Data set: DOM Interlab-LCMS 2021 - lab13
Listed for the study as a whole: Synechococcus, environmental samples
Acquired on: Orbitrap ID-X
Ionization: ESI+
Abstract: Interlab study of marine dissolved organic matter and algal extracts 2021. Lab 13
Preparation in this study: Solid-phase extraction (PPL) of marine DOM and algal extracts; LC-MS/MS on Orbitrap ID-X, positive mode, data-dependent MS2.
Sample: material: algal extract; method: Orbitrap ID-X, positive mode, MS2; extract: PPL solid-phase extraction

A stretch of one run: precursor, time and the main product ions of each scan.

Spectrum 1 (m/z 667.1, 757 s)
173.5:7.8|313.6:100.0|314.6:19.8|469.8:9.4|475.8:17.1|476.8:5.6

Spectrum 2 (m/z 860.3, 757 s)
405.5:3.4|443.6:3.3|495.8:5.2|605.8:8.7|606.8:6.1|658.0:20.7|659.0:13.9|698.1:6.4|699.1:5.0|860.3:100.0

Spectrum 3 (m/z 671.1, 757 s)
173.5:9.1|196.3:26.8|197.3:7.3|197.3:8.1|313.6:13.1|414.6:11.3|415.6:10.6|497.8:95.7|498.8:100.0|499.8:14.6

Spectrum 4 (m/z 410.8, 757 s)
71.2:20.3|85.2:21.9|89.1:100.0|133.2:49.0|173.5:19.7|177.3:11.2|195.3:19.5|239.4:39.0|393.7:64.3|394.7:12.1

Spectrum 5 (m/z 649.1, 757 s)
128.2:5.7|139.2:15.7|156.3:33.6|174.3:16.0|230.4:19.2|313.6:59.9|314.6:11.9|451.8:4.5|468.8:100.0|469.8:30.8

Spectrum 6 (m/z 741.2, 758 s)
121.2:11.5|167.3:10.7|173.5:17.4|185.3:11.7|305.5:53.4|313.6:100.0|314.6:23.5|543.9:69.5|544.9:34.2|741.2:28.8

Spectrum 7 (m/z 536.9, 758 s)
247.5:24.1|265.5:49.8|281.6:31.9|282.6:100.0|299.6:33.8|313.6:85.9|314.6:28.7|331.6:52.4|339.6:57.3|357.7:38.8

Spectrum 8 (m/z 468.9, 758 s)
89.1:60.9|133.2:49.1|139.2:7.6|156.3:8.9|173.5:10.3|177.3:13.5|283.5:100.0|284.5:9.3|451.8:7.9|468.8:8.2

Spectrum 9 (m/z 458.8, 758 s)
71.2:18.5|89.1:43.7|121.2:34.1|133.2:35.7|165.3:30.8|173.5:22.9|315.5:100.0|441.8:66.1|442.8:16.6|458.8:20.7

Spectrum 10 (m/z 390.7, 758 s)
97.2:27.6|125.2:38.6|139.2:18.8|149.2:94.8|185.3:23.6|203.3:100.0|217.4:20.4|359.6:34.9|390.6:30.5|390.7:16.1

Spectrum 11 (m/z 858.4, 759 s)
173.5:36.8|241.4:75.6|259.4:53.8|260.4:41.0|313.6:100.0|314.6:46.6|497.9:38.0|498.9:75.7|499.9:41.0|858.4:49.1

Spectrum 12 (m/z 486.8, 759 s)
95.2:7.1|109.2:7.4|155.3:18.6|165.3:23.4|183.3:100.0|184.3:8.0|279.5:11.3|313.6:14.9|314.6:11.6|468.8:8.6

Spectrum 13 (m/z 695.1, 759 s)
139.2:26.9|167.2:18.1|241.3:28.8|259.4:22.1|313.6:100.0|314.6:22.6|479.8:5.4|497.8:57.6|498.8:21.1|695.2:18.7

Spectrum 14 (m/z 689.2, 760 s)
87.1:10.0|89.1:100.0|133.2:88.7|134.2:5.5|173.5:5.4|177.3:27.4|221.4:5.8|503.8:68.0|504.8:18.7|689.2:43.0

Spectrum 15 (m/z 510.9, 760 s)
71.2:5.4|81.2:5.3|83.2:5.3|95.2:8.8|109.2:5.8|239.5:25.3|313.6:100.0|314.6:22.7|331.6:35.4|332.6:9.6

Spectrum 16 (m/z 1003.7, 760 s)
239.5:22.0|240.5:5.8|257.5:4.1|313.6:100.0|314.6:40.9|331.6:71.1|332.6:28.9

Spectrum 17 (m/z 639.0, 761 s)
111.2:5.6|129.2:4.1|173.5:8.3|185.3:7.2|203.3:22.4|313.6:100.0|314.6:19.1|441.8:40.0|442.8:9.3

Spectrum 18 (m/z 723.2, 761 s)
173.5:14.8|203.3:14.1|259.4:88.2|269.4:14.4|309.5:100.0|310.6:24.2|313.6:26.5|493.8:63.9|494.8:29.6|525.9:28.9

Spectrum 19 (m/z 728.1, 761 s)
173.5:1.3|225.3:1.4|309.5:1.5|313.6:1.5|443.6:6.3|444.6:1.7|497.8:2.0|525.8:14.4|526.8:5.0|728.1:100.0

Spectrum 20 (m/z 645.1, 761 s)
87.1:8.7|89.1:98.2|130.2:10.2|133.2:100.0|173.5:5.9|177.3:29.6|221.4:6.5|459.7:98.2|460.7:21.3|645.1:55.6

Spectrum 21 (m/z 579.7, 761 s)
91.1:72.7|114.2:36.1|149.2:100.0|167.2:82.2|301.4:42.4|475.5:95.1|476.5:60.0|512.9:30.2|563.6:30.9|564.6:35.2

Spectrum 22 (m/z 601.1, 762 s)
87.1:5.8|89.1:97.3|130.2:9.1|133.2:88.7|134.2:5.8|177.3:28.8|221.4:6.4|415.7:100.0|416.7:26.8|601.1:37.8

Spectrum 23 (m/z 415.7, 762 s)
95.2:4.9|137.2:100.0|415.7:51.2

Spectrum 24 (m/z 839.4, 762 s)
95.2:7.0|313.6:100.0|314.6:31.1|339.6:74.9|340.6:26.0|539.8:14.0|540.8:7.4|565.9:9.0|578.1:58.7|579.1:51.2

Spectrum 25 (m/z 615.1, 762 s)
89.1:100.0|133.2:83.6|173.3:11.0|173.5:19.9|177.3:29.8|415.7:87.7|416.7:20.2|569.8:9.4|598.0:14.1|615.1:48.0

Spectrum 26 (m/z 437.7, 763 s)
89.1:47.6|133.2:36.9|173.5:16.6|177.3:6.3|195.3:6.3|239.4:90.9|337.5:13.0|378.6:5.6|421.8:8.8|437.7:100.0

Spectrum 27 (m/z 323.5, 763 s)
71.2:9.2|107.2:7.5|125.2:6.9|165.3:23.9|179.3:10.4|193.3:100.0|263.5:6.9|291.5:40.8|292.5:6.3|323.5:6.2

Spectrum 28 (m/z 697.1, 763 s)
95.2:20.5|141.2:10.4|159.3:14.4|243.4:17.6|261.4:59.1|313.6:100.0|314.6:22.3|481.8:25.4|499.9:67.0|500.9:26.6

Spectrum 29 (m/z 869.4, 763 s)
133.2:15.1|151.3:15.1|253.4:68.3|254.4:15.3|271.4:51.4|272.4:14.8|313.6:55.1|314.6:18.8|509.9:100.0|510.9:82.3

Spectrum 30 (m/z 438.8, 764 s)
89.1:57.0|133.2:43.0|151.2:4.8|173.5:7.6|177.3:7.5|239.4:100.0|240.4:8.6|421.8:8.3
